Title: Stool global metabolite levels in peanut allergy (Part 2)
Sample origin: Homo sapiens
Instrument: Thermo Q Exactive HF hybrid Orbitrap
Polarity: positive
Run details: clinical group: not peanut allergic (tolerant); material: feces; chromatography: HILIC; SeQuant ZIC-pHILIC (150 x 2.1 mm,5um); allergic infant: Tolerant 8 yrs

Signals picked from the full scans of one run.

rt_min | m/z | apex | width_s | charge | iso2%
4.21 | 100.0586 | 2.0e5 | 12 | - | -
4.21 | 141.1027 | 1.6e5 | 15 | - | -
4.21 | 264.1231 | 1.2e5 | 67 | - | -
4.21 | 354.2870 | 1.0e5 | 41 | - | -
4.21 | 152.0712 | 1.0e5 | 20 | - | -
4.24 | 235.1084 | 3.3e5 | 8 | - | -
4.24 | 334.1753 | 1.3e5 | 19 | - | -
4.24 | 89.1081 | 1.2e5 | 24 | - | -
4.26 | 213.0988 | 1.6e5 | 25 | - | -
4.28 | 130.0867 | 3.0e5 | 21 | - | -
4.28 | 201.0762 | 2.7e5 | 47 | - | -
4.28 | 169.1268 | 1.1e5 | 22 | - | -
4.28 | 261.1248 | 1.1e5 | 41 | - | -
4.28 | 138.0917 | 1.1e5 | 17 | - | -
4.30 | 203.0918 | 2.1e5 | 49 | - | -
4.30 | 227.1112 | 1.8e5 | 25 | - | -
4.30 | 234.1339 | 1.5e5 | 36 | - | -
4.30 | 116.0535 | 1.2e5 | 16 | - | -
4.30 | 236.1843 | 1.2e5 | 42 | - | -
4.32 | 228.1238 | 1.9e5 | 27 | - | -
4.32 | 232.1187 | 1.8e5 | 15 | - | -
4.32 | 237.1243 | 1.8e5 | 31 | - | -
4.32 | 134.0817 | 1.3e5 | 15 | - | -
4.34 | 217.1550 | 5.6e5 | 25 | 1 | -
4.34 | 174.0554 | 5.5e5 | 43 | - | -
4.34 | 239.1399 | 1.8e5 | 20 | - | -
4.34 | 183.0659 | 1.0e5 | 34 | - | -
4.36 | 246.1342 | 3.6e5 | 26 | - | -
4.36 | 86.0607 | 1.9e5 | 16 | - | -
4.36 | 218.1029 | 1.8e5 | 14 | - | -
4.36 | 237.1226 | 1.5e5 | 25 | - | -
4.36 | 229.1802 | 1.1e5 | 29 | - | -
4.38 | 288.1163 | 1.5e5 | 22 | - | -
4.38 | 264.1243 | 1.2e5 | 36 | - | -
4.40 | 159.1132 | 5.9e5 | 31 | - | -
4.40 | 238.1083 | 2.3e5 | 9 | - | -
4.40 | 231.1345 | 2.0e5 | 24 | - | -
4.40 | 74.0972 | 1.2e5 | 94 | - | -
4.40 | 191.0852 | 1.2e5 | 27 | - | -
4.42 | 244.1186 | 4.2e5 | 20 | - | -
4.42 | 156.1135 | 1.5e5 | 11 | - | -
4.42 | 227.1112 | 1.5e5 | 22 | - | -
4.42 | 116.0533 | 1.4e5 | 31 | - | -
4.47 | 244.1181 | 3.9e5 | 25 | 1 | -
4.47 | 127.0395 | 2.0e5 | 27 | - | -
4.47 | 238.0720 | 1.9e5 | 8 | - | -
4.47 | 222.1701 | 1.0e5 | 19 | - | -
4.49 | 308.1496 | 5.8e5 | 12 | - | -
4.49 | 246.1336 | 3.8e5 | 25 | - | -
4.49 | 206.0851 | 2.3e5 | 27 | - | -
4.49 | 232.1182 | 2.0e5 | 18 | - | -
4.49 | 228.1233 | 1.7e5 | 13 | - | -
4.49 | 172.1084 | 1.6e5 | 20 | - | -
4.49 | 243.1349 | 1.2e5 | 31 | - | -
4.49 | 212.1283 | 1.0e5 | 30 | - | -
4.51 | 130.0867 | 2.1e5 | 16 | - | -
4.51 | 213.0988 | 1.3e5 | 16 | - | -
4.51 | 156.1137 | 1.3e5 | 13 | - | -
4.53 | 136.0762 | 1.1e5 | 39 | - | -
4.55 | 168.0660 | 3.0e5 | 23 | - | -
4.55 | 240.1350 | 2.1e5 | 47 | - | -
4.57 | 246.1693 | 3.4e5 | 8 | - | -
4.57 | 335.1601 | 1.0e5 | 65 | - | -
4.59 | 325.1763 | 5.6e5 | 11 | - | -
4.61 | 287.1147 | 3.8e5 | 7 | - | -
4.61 | 609.3264 | 1.5e5 | 25 | - | -
4.61 | 212.1286 | 1.5e5 | 29 | - | -
4.61 | 278.1012 | 1.1e5 | 47 | - | -
4.61 | 72.0452 | 1.0e5 | 16 | - | -
4.63 | 128.1074 | 1.6e5 | 28 | - | -
4.63 | 128.0709 | 1.2e5 | 9 | - | -
4.63 | 220.1180 | 1.1e5 | 26 | - | -
4.65 | 146.9807 | 4.0e5 | 24 | - | -
4.65 | 334.1662 | 3.5e5 | 56 | 1 | -
4.65 | 240.1344 | 2.2e5 | 11 | - | -
4.65 | 124.0590 | 1.7e5 | 11 | - | -
4.65 | 382.1477 | 1.6e5 | 41 | - | -
4.65 | 127.0507 | 1.4e5 | 26 | - | -
4.65 | 242.1027 | 1.3e5 | 46 | - | -
4.65 | 217.0709 | 1.2e5 | 9 | - | -
4.65 | 195.1386 | 1.2e5 | 12 | - | -
4.65 | 334.1777 | 1.1e5 | 24 | - | -
4.67 | 204.0693 | 5.5e5 | 26 | - | -
4.67 | 345.1407 | 1.9e5 | 72 | - | -
4.67 | 609.3325 | 1.5e5 | 30 | - | -
4.67 | 171.0657 | 1.3e5 | 52 | - | -
4.67 | 116.0710 | 1.1e5 | 17 | - | -
4.69 | 192.0692 | 4.2e5 | 27 | - | -
4.69 | 98.0607 | 1.8e5 | 18 | - | -
4.69 | 252.1241 | 1.5e5 | 95 | - | -
4.69 | 200.0556 | 1.4e5 | 17 | - | -
4.69 | 217.1186 | 1.3e5 | 40 | - | -
4.69 | 167.0708 | 1.3e5 | 33 | - | -
4.69 | 243.0973 | 1.1e5 | 20 | - | -
4.69 | 334.1759 | 1.0e5 | 36 | - | -
4.71 | 334.1636 | 3.9e5 | 44 | 1 | -
4.71 | 240.1352 | 2.1e5 | 9 | - | -
4.71 | 228.1235 | 2.0e5 | 14 | - | -
4.71 | 130.0867 | 1.5e5 | 9 | - | -
4.71 | 242.1012 | 1.4e5 | 29 | - | -
4.71 | 243.1332 | 1.4e5 | 37 | - | -
4.71 | 218.1391 | 1.3e5 | 13 | - | -
4.73 | 176.0921 | 5.5e5 | 26 | - | -
4.73 | 135.1020 | 4.8e5 | 91 | - | -
4.73 | 191.0454 | 3.7e5 | 33 | - | -
4.73 | 201.1237 | 3.2e5 | 48 | - | -
4.73 | 231.1343 | 2.5e5 | 48 | - | -
4.73 | 232.1185 | 2.3e5 | 19 | - | -
4.73 | 198.0770 | 2.1e5 | 9 | - | -
4.73 | 163.1332 | 1.9e5 | 160 | - | -
4.73 | 90.0556 | 1.9e5 | 28 | - | -
4.73 | 382.1519 | 1.9e5 | 31 | - | -
4.73 | 198.1129 | 1.7e5 | 14 | - | -
4.73 | 204.0869 | 1.6e5 | 54 | - | -
4.73 | 306.1201 | 1.4e5 | 30 | - | -
4.73 | 203.1282 | 1.2e5 | 40 | - | -
4.73 | 317.1118 | 1.2e5 | 10 | - | -
4.73 | 281.1483 | 1.0e5 | 51 | - | -
4.75 | 190.0867 | 6.3e5 | 27 | - | -
4.75 | 201.0955 | 1.3e5 | 50 | - | -
4.75 | 245.1487 | 1.2e5 | 68 | - | -
4.75 | 163.0969 | 1.0e5 | 30 | - | -
4.77 | 161.1005 | 4.3e5 | 23 | - | -
4.77 | 97.0403 | 3.4e5 | 12 | - | -
4.77 | 216.1235 | 2.0e5 | 15 | - | -
4.77 | 128.0710 | 1.4e5 | 14 | - | -
4.79 | 271.0822 | 4.0e5 | 9 | - | -
4.79 | 227.1025 | 1.5e5 | 11 | - | -
4.79 | 217.0713 | 1.1e5 | 30 | - | -
4.79 | 144.1024 | 1.0e5 | 45 | - | -
4.81 | 242.1380 | 1.1e5 | 62 | - | -
4.81 | 319.1279 | 1.1e5 | 32 | - | -
4.86 | 140.0710 | 5.0e5 | 26 | - | -
4.86 | 192.1233 | 3.9e5 | 39 | - | -
4.86 | 189.0761 | 3.5e5 | 22 | - | -
4.86 | 95.0610 | 3.2e5 | 24 | - | -
4.86 | 222.1164 | 1.4e5 | 11 | - | -
4.86 | 220.1180 | 1.3e5 | 31 | - | -
4.86 | 237.0864 | 1.0e5 | 41 | - | -
4.86 | 227.1399 | 1.0e5 | 41 | - | -
4.88 | 345.1440 | 1.8e5 | 74 | - | -
4.88 | 229.1177 | 1.8e5 | 17 | - | -
4.88 | 120.0659 | 1.4e5 | 23 | - | -
4.88 | 128.1074 | 1.3e5 | 19 | - | -
4.88 | 245.1504 | 1.3e5 | 68 | - | -
4.88 | 240.1232 | 1.1e5 | 17 | - | -
4.88 | 155.0949 | 1.1e5 | 26 | - | -
4.88 | 361.0900 | 1.1e5 | 38 | - | -
4.89 | 287.1865 | 2.5e5 | 55 | - | -
4.89 | 151.0970 | 1.7e5 | 22 | - | -
4.89 | 120.0662 | 1.0e5 | 12 | - | -
4.92 | 162.0553 | 4.1e5 | 17 | - | -
4.92 | 308.1146 | 1.6e5 | 39 | - | -
4.92 | 154.0698 | 1.4e5 | 21 | - | -
4.92 | 252.1221 | 1.3e5 | 103 | - | -
4.92 | 310.1487 | 1.0e5 | 20 | - | -
4.94 | 162.1128 | 4.4e5 | 24 | - | -
4.94 | 224.1284 | 3.4e5 | 43 | - | -
4.94 | 183.0849 | 3.2e5 | 27 | - | -
4.94 | 154.0871 | 3.0e5 | 35 | - | -
4.94 | 287.1841 | 2.9e5 | 52 | - | -
4.94 | 254.1025 | 2.6e5 | 24 | - | -
4.94 | 246.1343 | 1.9e5 | 20 | - | -
4.94 | 290.1221 | 1.5e5 | 33 | - | -
4.94 | 308.1114 | 1.3e5 | 40 | - | -
4.94 | 112.0875 | 1.3e5 | 27 | - | -
4.94 | 215.1391 | 1.2e5 | 91 | - | -
4.94 | 204.1596 | 1.2e5 | 29 | - | -
4.94 | 247.1534 | 1.1e5 | 63 | - | -
4.94 | 361.0938 | 1.0e5 | 36 | - | -
4.96 | 326.1248 | 3.4e5 | 33 | 1 | -
4.96 | 161.0925 | 2.3e5 | 24 | - | -
4.96 | 226.1180 | 1.8e5 | 23 | - | -
4.96 | 155.0707 | 1.2e5 | 43 | - | -
4.96 | 223.1088 | 1.1e5 | 7 | - | -
4.96 | 192.1022 | 1.0e5 | 30 | - | -
4.96 | 270.1535 | 1.0e5 | 45 | - | -
4.99 | 200.1393 | 1.0e5 | 15 | - | -
5.01 | 323.1613 | 5.4e5 | 10 | - | -
5.01 | 222.1160 | 1.7e5 | 26 | - | -
5.01 | 470.2629 | 1.6e5 | 26 | - | -
5.03 | 130.0866 | 1.8e5 | 16 | - | -
5.03 | 177.0663 | 1.2e5 | 23 | - | -
5.03 | 322.1998 | 1.1e5 | 57 | - | -
5.03 | 204.1602 | 1.1e5 | 23 | - | -
5.03 | 236.0934 | 1.0e5 | 35 | - | -
5.06 | 128.0710 | 4.6e5 | 25 | - | -
5.06 | 273.1821 | 2.0e5 | 49 | - | -
5.06 | 132.1024 | 1.4e5 | 44 | - | -
5.06 | 230.1385 | 1.3e5 | 43 | - | -
5.06 | 772.4279 | 1.2e5 | 29 | 1 | -
5.06 | 236.1835 | 1.1e5 | 129 | - | -
5.06 | 259.1474 | 1.1e5 | 33 | - | -
5.06 | 252.0854 | 1.0e5 | 68 | - | -
5.08 | 326.1223 | 4.4e5 | 25 | - | -
5.08 | 254.1026 | 2.7e5 | 22 | - | -
5.08 | 198.1128 | 2.1e5 | 42 | - | -
5.08 | 296.1143 | 1.7e5 | 48 | - | -
5.08 | 285.1458 | 1.7e5 | 50 | - | -
5.08 | 149.0714 | 1.3e5 | 19 | - | -
